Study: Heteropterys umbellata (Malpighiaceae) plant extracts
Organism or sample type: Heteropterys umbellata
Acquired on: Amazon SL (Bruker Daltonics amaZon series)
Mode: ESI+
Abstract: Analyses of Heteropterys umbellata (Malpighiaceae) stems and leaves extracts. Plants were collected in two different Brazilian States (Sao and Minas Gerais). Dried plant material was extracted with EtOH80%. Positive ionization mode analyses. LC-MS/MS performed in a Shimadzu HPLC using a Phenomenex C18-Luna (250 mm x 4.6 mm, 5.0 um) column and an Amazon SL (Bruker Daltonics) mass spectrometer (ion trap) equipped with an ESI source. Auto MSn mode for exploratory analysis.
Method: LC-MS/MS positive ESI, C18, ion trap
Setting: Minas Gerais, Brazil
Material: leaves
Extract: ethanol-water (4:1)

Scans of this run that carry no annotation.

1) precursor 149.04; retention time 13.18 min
Product m/z;INTENSITY
108.45;0.02
121.37;0.03
125.32;0.01
130.22;0.07
131.04;0.03
146.70;0.02
149.12;1.00

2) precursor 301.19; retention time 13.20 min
Product m/z;INTENSITY
177.26;0.01
178.20;0.01
181.19;0.04
195.19;0.01
197.20;0.01
212.19;0.01
223.20;0.01
226.00;0.01
243.97;0.01
245.03;0.01
254.09;0.02
282.11;0.02
283.15;0.20
283.59;0.02
284.20;0.01
285.10;0.01
299.07;0.01
301.13;1.00

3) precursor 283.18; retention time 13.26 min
Product m/z;INTENSITY
89.45;0.09
123.19;0.05
133.28;0.40
133.75;0.02
175.31;0.12
177.19;0.74
177.63;0.06
195.07;0.12
219.32;0.11
222.32;0.14
227.95;0.37
228.43;0.02
237.07;0.13
239.16;1.00
239.65;0.06
252.82;0.38
253.32;0.02
264.95;0.21

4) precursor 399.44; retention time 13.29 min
Product m/z;INTENSITY
133.27;0.35
143.34;0.30
169.07;0.18
177.04;0.61
187.15;0.39
193.15;0.18
231.13;0.21
239.14;0.28
267.18;0.28
293.11;0.44
339.11;0.21
340.16;0.41
362.27;0.20
363.22;0.49
380.06;0.41
381.18;1.00
381.61;0.21
382.25;0.21

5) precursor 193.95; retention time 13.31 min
Product m/z;INTENSITY
135.22;0.01
175.11;0.01
176.10;0.01
191.07;0.01
194.12;1.00

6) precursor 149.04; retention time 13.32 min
Product m/z;INTENSITY
105.77;0.01
130.12;0.03
131.11;0.02
149.14;1.00

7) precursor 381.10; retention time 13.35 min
Product m/z;INTENSITY
181.07;0.77
181.54;0.05
201.35;0.34
224.20;0.38
269.20;1.00
269.68;0.06
281.19;0.66
281.66;0.03
295.07;0.79
295.56;0.05
305.07;0.27
321.07;0.31
334.82;0.20
363.03;0.83
363.43;0.06

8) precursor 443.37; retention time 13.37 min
Product m/z;INTENSITY
133.26;1.00
143.23;0.49
151.26;0.36
177.20;0.31
187.08;0.41
195.19;0.44
197.45;0.30
221.08;0.42
231.05;0.31
237.10;0.38
239.16;0.77
293.02;0.63
337.30;0.73
355.22;0.35
407.22;0.38
424.13;0.31
425.21;0.69
427.13;0.30

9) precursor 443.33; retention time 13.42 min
Product m/z;INTENSITY
133.24;0.38
143.31;0.14
151.18;0.13
177.10;0.50
187.04;0.12
195.12;0.35
231.09;0.46
239.10;0.19
249.13;0.33
265.18;0.15
275.12;0.17
283.10;0.14
293.16;0.31
337.24;0.24
397.30;0.10
415.27;0.11
425.26;1.00
425.70;0.13

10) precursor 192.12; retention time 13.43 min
Product m/z;INTENSITY
133.20;0.02
163.15;0.02
173.25;0.01
173.79;0.01
175.13;0.01
192.18;1.00

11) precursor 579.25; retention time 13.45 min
Product m/z;INTENSITY
239.20;0.07
271.04;0.22
301.22;0.11
323.07;0.20
369.07;0.47
387.04;0.09
433.11;1.00
433.55;0.09
481.15;0.09
525.25;0.07
526.29;0.08
532.17;0.10
542.19;0.07
543.19;0.54
543.56;0.12
544.21;0.17
560.31;0.07
561.24;0.37

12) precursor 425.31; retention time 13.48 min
Product m/z;INTENSITY
133.15;0.58
169.07;0.10
175.07;0.12
177.07;0.44
187.07;0.31
187.94;0.11
195.10;0.83
231.12;1.00
232.07;0.31
275.20;0.55
283.07;0.16
305.20;0.10
337.21;0.94
338.20;0.18
377.95;0.12
389.20;0.21
394.07;0.24
406.22;0.10

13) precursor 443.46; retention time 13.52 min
Product m/z;INTENSITY
133.26;0.63
143.22;0.45
151.16;0.16
177.11;0.88
187.19;0.40
195.10;0.41
231.12;0.55
249.11;1.00
275.17;0.23
293.16;0.53
337.29;0.42
338.24;0.15
355.22;0.55
381.26;0.47
399.30;0.20
407.18;0.17
425.29;0.59
426.17;0.30

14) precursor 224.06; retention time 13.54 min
Product m/z;INTENSITY
119.20;0.01
149.15;0.01
163.18;0.01
165.11;0.02
182.90;0.01
189.18;0.01
195.15;0.01
200.98;0.01
205.04;0.01
224.09;1.00

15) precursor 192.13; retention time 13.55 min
Product m/z;INTENSITY
133.22;0.04
163.09;0.02
173.04;0.01
192.15;1.00

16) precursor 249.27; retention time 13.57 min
Product m/z;INTENSITY
81.66;0.50
82.14;0.04
88.33;0.34
88.79;0.03
89.45;0.27
99.45;0.97
99.93;0.05
143.19;1.00
143.66;0.05
147.07;0.43
147.54;0.03

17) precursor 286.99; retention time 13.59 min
Product m/z;INTENSITY
213.20;0.01
245.07;0.01
269.15;0.02
273.07;0.01
287.04;1.00

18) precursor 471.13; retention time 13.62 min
Product m/z;INTENSITY
181.27;0.06
185.05;0.94
185.50;0.09
185.96;0.14
309.02;1.00
309.49;0.08
310.04;0.09
337.43;0.08
338.12;0.06
387.09;0.15
425.13;0.12
435.38;0.05
436.09;0.06
438.08;0.05
443.01;0.07
444.07;0.12
471.09;0.80
471.50;0.10

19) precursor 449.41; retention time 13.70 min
Product m/z;INTENSITY
246.06;0.05
287.04;0.50
287.49;0.04
288.02;0.07
300.08;0.04
318.08;0.03
347.05;0.33
347.51;0.03
365.07;1.00
365.52;0.10

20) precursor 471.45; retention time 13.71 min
Product m/z;INTENSITY
185.04;0.05
271.13;0.03
283.16;0.03
325.09;0.05
338.07;0.05
340.08;0.30
356.06;0.09
387.06;1.00
387.50;0.10
397.07;0.03
407.27;0.03
425.08;0.11
435.14;0.03
437.20;0.03
444.10;0.36
444.54;0.03
453.42;0.05
471.09;0.12

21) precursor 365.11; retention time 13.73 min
Product m/z;INTENSITY
127.29;0.07
227.98;0.04
246.01;0.46
246.44;0.05
253.06;0.04
300.04;1.00
300.48;0.09
318.08;0.17
346.36;0.04
347.06;0.84
347.53;0.09

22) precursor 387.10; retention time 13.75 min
Product m/z;INTENSITY
267.95;0.17
339.07;0.11
340.04;1.00
340.51;0.08

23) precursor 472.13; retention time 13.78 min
Product m/z;INTENSITY
185.16;0.08
297.07;0.07
339.24;0.07
340.08;0.23
341.13;0.09
356.06;0.20
387.08;1.00
387.53;0.09
388.08;0.08
397.04;0.12
425.10;0.20
436.19;0.11
437.19;0.08
444.06;0.39
453.10;0.07
454.06;0.08
455.19;0.07
472.04;0.23

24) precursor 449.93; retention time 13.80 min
Product m/z;INTENSITY
245.98;0.02
257.12;0.04
287.06;0.31
287.52;0.03
288.04;0.05
300.10;0.04
347.07;0.25
347.53;0.02
364.34;0.02
365.07;1.00
365.55;0.10
383.07;0.03
391.25;0.05
393.18;0.03
413.02;0.03
429.11;0.03
431.07;0.07
432.16;0.04

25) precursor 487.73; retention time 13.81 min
Product m/z;INTENSITY
143.14;0.29
177.12;1.00
178.12;0.22
195.15;0.41
221.12;0.25
231.11;0.74
239.09;0.59
249.20;0.25
275.21;0.32
283.22;0.21
293.16;0.46
381.22;0.24
443.27;0.43
451.12;0.20
469.25;0.78
470.21;0.26
471.28;0.36
486.21;0.16

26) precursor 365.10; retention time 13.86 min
Product m/z;INTENSITY
127.20;0.09
245.94;0.31
300.07;1.00
300.52;0.09
318.07;0.07
346.15;0.07
346.90;0.27
347.22;0.14

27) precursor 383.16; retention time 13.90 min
Product m/z;INTENSITY
145.14;0.09
163.09;1.00
163.51;0.12
164.10;0.04
221.08;0.03
365.16;0.12

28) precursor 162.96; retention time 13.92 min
Product m/z;INTENSITY
131.20;0.02
135.20;0.02
144.10;0.06
145.13;0.04
146.19;0.01
163.07;1.00

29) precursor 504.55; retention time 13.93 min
Product m/z;INTENSITY
487.30;1.00
487.74;0.12
488.25;0.17

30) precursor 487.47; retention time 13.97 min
Product m/z;INTENSITY
143.20;0.17
177.10;0.64
187.13;0.39
195.05;0.29
221.07;0.12
231.09;0.59
239.19;0.18
249.15;0.23
275.15;0.33
293.22;0.96
293.68;0.11
337.27;1.00
337.68;0.12
381.21;0.42
399.24;0.38
425.30;0.23
443.30;0.50
469.26;0.41

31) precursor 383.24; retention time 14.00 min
Product m/z;INTENSITY
117.33;0.04
123.24;0.04
141.14;0.03
163.11;1.00
163.54;0.16
209.15;0.04
223.12;0.02
289.82;0.02
295.06;0.04
309.12;0.03
321.07;0.03
337.09;0.04
338.12;0.02
364.17;0.09
365.11;0.26
365.51;0.03
370.57;0.04
383.21;0.16

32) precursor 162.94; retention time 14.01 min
Product m/z;INTENSITY
107.19;0.02
135.20;0.01
135.69;0.01
144.06;0.03
145.27;0.02
163.12;1.00

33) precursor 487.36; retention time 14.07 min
Product m/z;INTENSITY
177.07;0.46
187.14;0.34
195.15;0.68
231.07;0.30
249.07;0.25
261.32;0.28
275.14;0.19
293.27;1.00
309.07;0.39
321.45;0.16
337.19;0.76
351.09;0.17
376.95;0.30
381.23;0.42
425.49;0.25
468.18;0.27
469.27;0.31
469.79;0.42

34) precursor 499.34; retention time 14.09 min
Product m/z;INTENSITY
145.14;0.07
163.10;1.00
163.54;0.10
164.09;0.06
319.08;0.95
319.54;0.10
320.07;0.15

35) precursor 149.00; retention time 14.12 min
Product m/z;INTENSITY
121.37;0.03
130.22;0.01
131.35;0.03
147.45;0.01
149.16;1.00

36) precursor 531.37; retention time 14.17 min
Product m/z;INTENSITY
175.13;0.27
177.12;0.83
187.11;0.39
195.10;0.35
221.12;0.25
231.10;1.00
239.12;0.50
275.14;0.29
283.15;0.82
293.20;0.66
319.12;0.16
337.30;0.41
381.23;0.31
425.31;0.67
443.28;0.74
469.29;0.26
487.31;0.52
513.28;0.87

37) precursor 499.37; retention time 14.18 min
Product m/z;INTENSITY
145.16;0.06
163.11;0.89
163.57;0.09
164.09;0.08
319.09;1.00
319.56;0.09
320.10;0.13
337.11;0.03

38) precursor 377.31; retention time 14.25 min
Product m/z;INTENSITY
163.19;0.03
179.02;0.09
185.02;0.45
185.46;0.04
185.94;0.03
197.07;0.20
215.01;1.00
215.48;0.10
216.01;0.07
331.21;0.08
341.07;0.02
359.08;0.51
359.47;0.06
360.04;0.07
377.08;0.12

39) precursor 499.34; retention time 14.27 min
Product m/z;INTENSITY
145.17;0.11
163.12;1.00
163.57;0.11
164.05;0.06
319.10;0.83
319.53;0.10
320.12;0.17

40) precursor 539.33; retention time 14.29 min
Product m/z;INTENSITY
184.96;0.04
215.03;0.05
331.09;0.04
341.11;0.03
359.11;0.13
377.10;1.00
377.60;0.08
378.08;0.22
378.54;0.02
521.13;0.04

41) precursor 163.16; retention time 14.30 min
Product m/z;INTENSITY
145.13;1.00
145.74;0.23

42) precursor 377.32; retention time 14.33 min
Product m/z;INTENSITY
185.07;0.34
185.92;0.08
196.99;0.15
197.34;0.02
214.96;1.00
215.44;0.07
235.07;0.09
359.06;0.27
359.92;0.05
377.03;0.06

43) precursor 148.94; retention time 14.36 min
Product m/z;INTENSITY
105.32;0.01
130.26;0.05
131.14;0.03
145.20;0.03
149.15;1.00

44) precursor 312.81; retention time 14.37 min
Product m/z;INTENSITY
155.20;0.12
181.10;0.15
181.64;0.18
187.20;0.11
195.08;0.11
206.16;0.10
231.01;1.00
236.16;0.16
239.10;0.27
239.80;0.13
253.07;0.11
254.03;0.47
276.96;0.47
285.39;0.17
295.10;0.19
311.25;0.57
312.44;0.13
313.16;0.52

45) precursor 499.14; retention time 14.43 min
Product m/z;INTENSITY
145.08;0.05
152.94;0.02
161.70;0.02
163.08;1.00
163.50;0.15
163.94;0.03
167.20;0.03
319.08;0.74
319.53;0.07

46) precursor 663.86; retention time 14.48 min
Product m/z;INTENSITY
197.15;0.15
209.00;0.26
250.11;0.17
329.17;0.47
341.20;0.20
345.21;0.12
347.29;0.13
357.20;1.00
409.07;0.17
415.18;0.23
435.08;0.30
443.20;0.17
501.18;0.18
503.26;0.14
608.45;0.12
628.07;0.30
645.08;0.29
646.33;0.16

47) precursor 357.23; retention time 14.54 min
Product m/z;INTENSITY
121.45;0.06
137.14;0.23
190.95;0.14
197.32;0.05
198.95;0.08
209.04;1.00
209.54;0.05
213.20;0.20
265.07;0.19
283.07;0.14

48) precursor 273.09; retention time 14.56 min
Product m/z;INTENSITY
147.17;0.02
153.05;0.10
153.46;0.01
154.06;0.01
172.94;0.01
198.07;0.01
217.19;0.01
221.07;0.01
225.98;0.03
226.99;0.01
229.95;0.01
250.07;0.01
252.00;0.02
254.07;0.01
255.17;0.42
255.60;0.04
256.07;0.01
273.10;1.00

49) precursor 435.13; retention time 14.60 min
Product m/z;INTENSITY
197.07;0.03
237.01;0.04
271.13;0.04
272.06;0.05
273.04;1.00
273.50;0.10
303.05;0.04
314.11;0.04
315.05;0.06
338.08;0.04
368.06;0.11
377.27;0.05
398.09;0.04
399.12;0.04
416.10;0.16
417.19;0.10
418.22;0.04
435.16;0.04

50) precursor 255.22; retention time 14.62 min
Product m/z;INTENSITY
105.45;0.20
109.44;0.24
157.21;0.50
165.32;0.13
167.05;0.27
167.34;0.31
168.20;0.27
185.17;1.00
199.20;0.50
209.07;0.60
210.07;0.28
211.95;0.49
218.94;0.15
226.07;0.17
227.30;0.62
237.12;0.63
237.35;0.15
239.99;0.20

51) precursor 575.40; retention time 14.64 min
Product m/z;INTENSITY
177.08;0.62
187.07;0.31
195.11;0.39
205.07;0.19
221.31;0.23
231.09;0.44
239.04;0.36
275.28;0.35
283.16;0.61
293.26;0.31
337.19;0.77
381.20;1.00
425.34;0.42
469.37;0.23
487.30;0.62
513.38;0.26
531.32;0.69
539.24;0.18

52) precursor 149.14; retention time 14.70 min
Product m/z;INTENSITY
107.41;0.02
121.31;0.02
130.18;0.03
131.14;0.03
131.96;0.03
149.09;1.00
149.52;0.13

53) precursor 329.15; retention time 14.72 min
Product m/z;INTENSITY
99.43;0.08
123.31;0.09
174.99;0.45
177.07;0.24
183.06;0.13
197.10;0.16
209.22;0.08
250.96;0.63
251.42;0.06
251.94;0.18
252.93;1.00
253.38;0.09
255.10;0.44
283.05;0.08
310.19;0.09
311.20;0.57
311.85;0.08
329.21;0.54

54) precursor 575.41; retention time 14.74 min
Product m/z;INTENSITY
177.17;0.20
187.13;0.27
231.17;0.76
293.29;0.30
327.41;0.26
327.71;0.31
337.25;0.70
355.45;0.28
371.20;0.28
381.20;1.00
425.40;0.36
467.32;0.21
469.39;0.43
487.38;0.26
488.33;0.61
531.29;0.80
539.28;0.21
557.52;0.54

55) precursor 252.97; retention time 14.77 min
Product m/z;INTENSITY
98.59;0.07
99.47;0.41
99.86;0.14
100.21;0.02
174.96;0.95
175.41;0.08
176.02;0.18
177.00;1.00
177.44;0.08

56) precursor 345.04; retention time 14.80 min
Product m/z;INTENSITY
123.15;0.13
137.19;0.23
177.07;0.07
179.09;0.06
197.16;0.18
209.02;0.08
212.94;0.08
253.22;0.14
255.07;0.18
261.95;0.08
271.09;0.58
271.49;0.07
299.10;0.43
309.07;0.07
326.23;0.13
327.20;1.00
327.64;0.10
345.10;0.88

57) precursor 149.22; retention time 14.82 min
Product m/z;INTENSITY
121.16;0.04
130.15;0.04
130.60;0.02
131.08;0.02
132.08;0.02
145.07;0.02
149.19;1.00
149.61;0.13

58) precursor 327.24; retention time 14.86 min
Product m/z;INTENSITY
117.20;0.11
133.15;0.55
177.22;0.95
179.95;0.31
194.07;0.10
210.19;0.15
230.07;0.12
239.07;0.21
240.82;0.14
268.32;0.09
283.07;0.39
284.70;0.08
295.07;0.19
308.24;0.36
308.54;0.11
309.07;1.00
309.56;0.06
327.08;0.18

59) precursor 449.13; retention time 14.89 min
Product m/z;INTENSITY
196.99;0.03
287.03;1.00
287.48;0.10
287.99;0.18
303.04;0.41
303.46;0.05
303.97;0.03
329.10;0.09
345.10;0.03
375.24;0.04
391.15;0.04
395.19;0.04
403.23;0.04
413.12;0.03
426.70;0.03
431.12;0.08
432.20;0.04
449.24;0.09

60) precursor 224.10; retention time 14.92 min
Product m/z;INTENSITY
165.13;0.04
167.04;0.01
179.21;0.01
195.12;0.02
196.07;0.01
205.12;0.02
206.11;0.01
207.06;0.01
224.09;1.00

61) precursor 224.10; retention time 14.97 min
Product m/z;INTENSITY
149.01;0.02
150.18;0.01
158.07;0.01
163.11;0.01
163.98;0.01
165.07;0.01
167.10;0.01
187.07;0.01
193.07;0.01
195.09;0.01
205.09;0.01
224.11;1.00

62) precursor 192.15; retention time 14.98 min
Product m/z;INTENSITY
133.22;0.03
149.09;0.01
163.20;0.03
173.16;0.01
190.03;0.01
192.13;1.00

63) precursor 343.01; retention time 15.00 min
Product m/z;INTENSITY
123.35;0.37
179.23;0.37
187.09;0.30
197.59;0.27
210.06;0.58
255.09;0.84
259.20;0.52
270.82;0.25
279.19;0.28
284.96;0.34
290.26;0.70
297.06;0.37
307.12;0.30
311.20;0.22
325.17;1.00
333.20;0.41
342.69;0.54
343.31;0.65

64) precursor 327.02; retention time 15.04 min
Product m/z;INTENSITY
99.38;0.08
133.20;0.09
175.03;0.52
175.40;0.07
193.98;0.04
195.95;0.04
197.20;0.06
250.96;1.00
251.43;0.09
251.88;0.03
253.07;0.09
263.99;0.03
267.14;0.04
281.14;0.03
295.08;0.03
304.06;0.04
308.17;0.05
327.15;0.40

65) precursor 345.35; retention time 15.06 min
Product m/z;INTENSITY
123.22;0.12
131.07;0.06
137.23;0.20
179.09;0.07
197.07;0.34
213.06;0.12
255.01;0.17
256.10;0.11
271.09;0.91
271.54;0.08
291.07;0.06
299.03;0.24
327.22;0.92
327.62;0.11
328.15;0.12
331.07;0.05
345.15;1.00
345.61;0.10

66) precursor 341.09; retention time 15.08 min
Product m/z;INTENSITY
177.14;0.14
180.99;0.10
183.06;0.21
207.20;0.08
209.10;0.66
209.61;0.11
253.08;0.28
266.99;0.10
281.02;0.08
283.03;0.10
304.22;0.08
305.00;0.87
305.45;0.08
322.06;0.14
323.10;0.15
323.94;0.09
332.20;0.34
341.18;1.00

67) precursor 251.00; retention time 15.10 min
Product m/z;INTENSITY
99.39;0.21
174.99;1.00
175.40;0.12

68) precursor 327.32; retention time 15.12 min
Product m/z;INTENSITY
111.20;0.03
133.28;1.00
133.74;0.13
177.03;0.16
239.17;0.47
239.61;0.03
265.95;0.10
267.07;0.14
270.07;0.14
283.19;0.08
291.07;0.11
310.07;0.15

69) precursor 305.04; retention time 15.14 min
Product m/z;INTENSITY
113.32;0.02
129.19;0.07
139.17;1.00
139.60;0.10
147.07;0.08
156.97;0.16
185.07;0.09
231.01;0.93
231.45;0.07
287.20;0.14

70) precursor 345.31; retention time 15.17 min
Product m/z;INTENSITY
123.26;0.15
137.25;0.27
179.15;0.18
197.04;0.37
209.08;0.05
213.09;0.05
253.09;0.08
254.99;0.14
271.12;1.00
271.49;0.15
298.95;0.12
299.33;0.06
326.31;0.08
327.23;0.83
327.61;0.10
328.14;0.08
345.14;0.78
345.48;0.11

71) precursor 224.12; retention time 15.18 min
Product m/z;INTENSITY
149.04;0.01
161.14;0.01
165.10;0.02
167.11;0.01
182.94;0.01
195.09;0.03
200.98;0.01
205.10;0.02
206.13;0.01
207.14;0.02
224.08;1.00
224.51;0.10

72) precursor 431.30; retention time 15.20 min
Product m/z;INTENSITY
197.09;0.43
209.08;0.93
210.19;0.15
211.06;0.83
223.09;0.45
225.08;0.17
249.21;0.17
271.04;0.69
283.02;1.00
299.09;0.14
319.15;0.22
339.14;0.29
357.15;0.97
385.15;0.20
386.25;0.14
413.27;0.85
414.16;0.19
422.57;0.15

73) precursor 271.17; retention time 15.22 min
Product m/z;INTENSITY
123.25;1.00
123.69;0.15
137.32;0.23
155.17;0.02
165.19;0.16
179.07;0.69
179.56;0.04
195.20;0.36
197.07;0.78
197.54;0.05
198.94;0.17
209.94;0.64
210.41;0.04
221.69;0.08
226.07;0.37
226.54;0.02
239.07;0.21

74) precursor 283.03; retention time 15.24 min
Product m/z;INTENSITY
123.30;0.52
123.70;0.06
201.95;0.06
209.04;1.00
209.43;0.13
224.19;0.05
251.06;0.03
